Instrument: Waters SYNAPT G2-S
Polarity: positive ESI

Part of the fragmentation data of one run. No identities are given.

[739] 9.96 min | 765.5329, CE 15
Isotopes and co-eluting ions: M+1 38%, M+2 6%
>30%: 114.8957; 232.8137; 233.8110; 242.9244; 294.9473; 311.0148; 314.9829; 317.7964; 359.7522; 369.9040; 403.1521; 416.8987; 448.7438; 496.9948; 562.6243; 590.0129; 620.2023; 735.9391

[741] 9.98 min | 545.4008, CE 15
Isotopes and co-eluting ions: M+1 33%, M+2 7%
>30%: 545.4017
<5%: 129.9669; 194.0191; 209.8936; 224.2364; 273.1276; 291.1400; 340.7611; 354.8898; 366.1703; 413.4017; 424.7986; 469.4069; 478.2415; 485.2517; 490.5940; 494.0531; 504.2402

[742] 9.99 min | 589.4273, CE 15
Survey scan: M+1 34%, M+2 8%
>30%: 589.4185; 589.4284
5-30%: 119.0080; 134.0231; 137.0590; 217.2101; 222.8182; 232.8126; 304.1921; 316.7592; 365.0037; 383.6957; 384.3167; 404.1200; 427.8593; 506.0745; 536.1870; 573.5916

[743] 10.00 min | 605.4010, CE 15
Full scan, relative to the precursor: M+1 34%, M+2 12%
>30%: 106.9494; 112.8950; 200.8599; 268.8502; 279.8008; 319.0329; 382.0406; 402.2330; 402.8253; 430.4159; 442.0866; 502.1662; 508.0177; 530.9247; 556.0470; 560.6171; 562.3680; 605.4009

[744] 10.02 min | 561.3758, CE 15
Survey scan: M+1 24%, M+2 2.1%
>30%: 122.9257; 300.7863; 317.3189; 358.8796; 361.1300; 410.0394; 413.1407; 415.3205; 446.0904; 489.7954; 523.3842
5-30%: 156.0479; 184.8858; 225.0565; 242.8495; 432.1472; 478.7991; 561.3783

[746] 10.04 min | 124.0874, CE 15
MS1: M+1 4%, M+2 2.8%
>30%: 107.0600; 108.9909; 110.1134; 124.0900

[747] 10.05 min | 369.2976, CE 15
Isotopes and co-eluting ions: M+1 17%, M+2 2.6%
>30%: 184.8868; 369.2975
5-30%: 109.1009; 161.0986; 186.1271; 186.9103; 189.1290; 261.1019; 264.7277; 275.1902; 282.0470; 294.3383; 319.0753; 321.0785; 321.7313; 329.2086; 341.1745; 351.2220

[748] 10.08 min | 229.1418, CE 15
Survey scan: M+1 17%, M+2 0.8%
>30%: 107.0713; 118.0647; 131.0735; 148.0863; 159.1012; 172.0991; 174.1294; 181.0577; 187.1731; 188.1134; 229.1382
5-30%: 176.0975

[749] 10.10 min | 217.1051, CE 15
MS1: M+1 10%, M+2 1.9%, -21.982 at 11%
>30%: 115.0540; 119.0609; 128.0601; 133.0825; 134.0952; 143.0730; 144.0814; 159.9093; 160.1109; 162.0635; 172.8505; 176.1197; 177.0647; 178.1324; 179.1050; 200.1194; 203.1157; 217.1049

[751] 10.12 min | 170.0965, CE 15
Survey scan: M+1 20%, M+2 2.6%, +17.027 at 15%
>30%: 141.0539; 143.0871; 170.0945
5-30%: 117.0565; 117.0708; 117.9568; 130.0639; 131.0777; 133.0785; 142.0656; 143.8652; 145.0302; 145.8874; 146.9690; 155.1977; 164.1289; 165.0036; 166.1662

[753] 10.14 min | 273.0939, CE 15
>30%: 110.0273; 120.0449; 123.0786; 148.8263; 150.1075; 162.1163; 180.0773; 180.0833; 181.0878; 197.1151; 201.0403; 206.0815; 209.1083; 210.1252; 213.1113; 217.1069

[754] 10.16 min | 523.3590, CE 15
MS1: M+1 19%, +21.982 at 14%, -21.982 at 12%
>30%: 183.8036; 191.1074; 248.0641; 251.0991; 252.8718; 270.3165; 286.7364; 298.3393; 298.3458; 315.9148; 321.8689; 388.0786; 441.7882; 455.3091; 460.2333; 490.3162; 506.3044; 515.2573

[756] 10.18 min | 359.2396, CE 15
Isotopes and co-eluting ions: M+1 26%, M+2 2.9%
>30%: 359.2361
5-30%: 152.8541; 208.0227; 217.0896; 228.9345; 236.9817; 285.8455; 289.2510; 298.1972; 320.3376; 322.8767; 331.7490; 333.1813; 333.7411; 340.3593; 341.9905; 348.6536; 349.7167

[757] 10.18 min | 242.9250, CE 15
>30%: 116.0492; 122.0691; 123.0913; 124.0874; 130.0624; 132.0556; 174.1230; 185.0812; 185.1127; 200.1058; 212.1187; 226.1186
5-30%: 110.0702; 131.0704; 142.0660; 154.0763; 163.0876; 187.0123

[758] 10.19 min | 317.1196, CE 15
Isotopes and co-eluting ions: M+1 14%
>30%: 317.1185
5-30%: 122.0580; 152.0731; 157.1021; 184.8897; 209.1117; 257.8662; 258.2018; 263.1041; 271.1192; 287.1217

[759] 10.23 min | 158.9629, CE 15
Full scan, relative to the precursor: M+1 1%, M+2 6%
>30%: 115.0554; 130.8393; 132.0772; 135.0905; 142.0651; 143.0713; 145.0762; 146.0850

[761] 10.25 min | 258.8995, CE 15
>30%: 105.8542; 107.9072; 112.9610; 119.1085; 129.0634; 135.0891; 141.9272; 155.0893; 161.1076; 164.0811; 185.1067; 200.1460; 219.1501; 233.1880; 239.0650; 243.9042; 245.0476; 253.1200

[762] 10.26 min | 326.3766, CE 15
>30%: 158.0983; 170.0962; 199.1028; 201.8002; 224.8560; 257.0805; 270.1663; 281.2972; 292.0410; 326.3767
5-30%: 161.0287; 181.0186; 186.2240; 211.8302; 228.1410; 247.9114; 283.2847; 324.7296

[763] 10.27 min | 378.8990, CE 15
>30%: 106.9519; 112.9598; 121.0140; 126.1260; 168.8935; 176.0365; 203.8235; 338.2903

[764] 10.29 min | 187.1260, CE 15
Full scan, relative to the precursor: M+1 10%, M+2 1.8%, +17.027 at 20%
>30%: 116.0492; 118.0402; 158.0848; 159.0956; 162.1251; 176.1022

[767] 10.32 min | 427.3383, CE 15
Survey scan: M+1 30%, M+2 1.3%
>30%: 427.3365
5-30%: 128.0342; 158.9653; 198.9078; 273.9956; 280.0743; 283.2681; 308.0979; 316.8112; 352.2943; 399.7772
<5%: 220.0733; 277.1292; 283.8309; 309.1388; 329.8537; 389.2980; 399.9518

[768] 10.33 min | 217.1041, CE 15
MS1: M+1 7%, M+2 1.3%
>30%: 107.0630; 115.0546; 121.0870; 122.0586; 134.0976; 150.0766; 158.0710; 160.0895; 161.1078; 171.1411; 178.1339; 186.1161; 193.0765

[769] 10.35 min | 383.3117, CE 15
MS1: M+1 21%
>30%: 230.0795; 283.7502; 304.9221; 366.7917; 383.3106

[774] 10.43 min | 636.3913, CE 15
>30%: 122.9276; 161.0161; 217.0423; 220.0406; 224.9002; 268.9247; 358.8383; 378.9776; 380.8108; 564.3693

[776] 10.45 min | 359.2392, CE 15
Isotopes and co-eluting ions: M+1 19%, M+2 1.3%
>30%: 359.2414
5-30%: 104.0979; 112.9970; 147.1310; 174.0760; 178.0973; 185.9462; 211.0250; 214.8151; 230.2021; 246.0544; 268.6992; 293.2383; 305.7221; 321.7002; 327.7729; 328.2585; 348.7736

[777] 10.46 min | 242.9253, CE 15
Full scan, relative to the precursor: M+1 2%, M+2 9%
>30%: 106.0641; 115.8961; 121.1293; 124.0861; 132.0576; 135.0903; 137.0931; 146.0766; 146.0929; 159.0663; 174.1040; 186.1309; 190.9471; 217.1518
5-30%: 108.0663; 157.0457; 197.0946; 201.1136

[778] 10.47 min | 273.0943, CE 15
>30%: 103.0544; 129.0729; 135.0777; 147.0770; 169.0655; 175.0972; 175.1246; 185.1309; 188.0058; 190.1382; 196.1129; 204.0856; 213.1064; 231.1065; 233.8442; 257.1012

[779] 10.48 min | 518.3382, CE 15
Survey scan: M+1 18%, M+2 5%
>30%: 196.0199; 228.2333; 277.2012; 329.1664; 336.9688; 367.1802; 469.4681; 479.3062
5-30%: 182.1155; 265.0218; 281.0482; 342.9814

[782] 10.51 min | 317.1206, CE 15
>30%: 108.1401; 135.0015; 156.1667; 159.1939; 199.1191; 202.8858; 206.7753; 208.1110; 212.1027; 225.8864; 228.8644; 230.1152; 252.0652; 282.0920; 286.2702; 299.1790; 304.1510; 317.1184

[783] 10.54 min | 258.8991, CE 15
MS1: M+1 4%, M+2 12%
>30%: 120.0792; 131.0584; 132.0445; 133.0875; 134.0730; 148.1071; 163.1001; 174.1230; 178.1120; 189.1018; 200.1459; 244.1417; 245.1515
5-30%: 160.1106; 172.1112; 173.1108; 189.1163; 241.1607
